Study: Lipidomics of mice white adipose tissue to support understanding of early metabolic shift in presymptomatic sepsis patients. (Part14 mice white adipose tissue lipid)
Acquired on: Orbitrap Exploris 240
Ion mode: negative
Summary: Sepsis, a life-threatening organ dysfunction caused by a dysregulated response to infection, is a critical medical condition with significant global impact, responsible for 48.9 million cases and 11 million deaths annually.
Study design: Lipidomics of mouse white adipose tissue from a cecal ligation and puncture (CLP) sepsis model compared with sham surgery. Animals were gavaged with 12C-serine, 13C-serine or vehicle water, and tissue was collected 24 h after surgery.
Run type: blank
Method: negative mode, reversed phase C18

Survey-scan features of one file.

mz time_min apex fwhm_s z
227.932 6.35 2.3e4 3 -
308.936 6.36 2.8e4 27 -
564.829 6.36 2.5e4 6 -
378.844 6.36 2.4e4 5 -
748.744 6.36 2.4e4 5 -
628.807 6.38 2.6e4 5 -
318.937 6.39 3.9e4 8 -
281.854 6.42 2.5e4 5 -
342.825 6.43 2.8e4 40 -
504.804 6.43 2.7e4 5 -
243.947 6.43 2.5e4 10 -
327.921 6.44 3.0e4 36 -
306.919 6.44 2.5e4 13 -
635.760 6.46 2.7e4 3 -
213.870 6.46 2.3e4 10 -
457.879 6.47 2.9e4 20 -
227.932 6.47 2.4e4 5 -
544.839 6.48 2.6e4 5 -
293.179 6.49 3.2e4 78 -
361.889 6.49 2.7e4 24 -
384.875 6.49 2.4e4 19 -
560.818 6.49 2.2e4 8 -
331.979 6.51 2.5e4 8 -
224.803 6.51 2.2e4 5 -
434.890 6.52 2.2e4 9 -
656.809 6.52 2.2e4 8 -
569.845 6.53 2.6e4 4 -
246.965 6.53 2.4e4 21 -
343.910 6.54 3.6e4 80 -
248.849 6.55 2.4e4 9 -
289.938 6.56 4.1e4 6 -
660.824 6.56 3.1e4 11 -
446.846 6.57 4.0e4 19 -
450.844 6.57 3.5e4 29 -
222.028 6.57 2.8e4 4 -
454.135 6.57 2.7e4 23 -
576.174 6.57 2.6e4 3 -
256.940 6.57 2.6e4 18 -
560.885 6.57 2.5e4 5 -
233.155 6.58 2.8e4 7 -
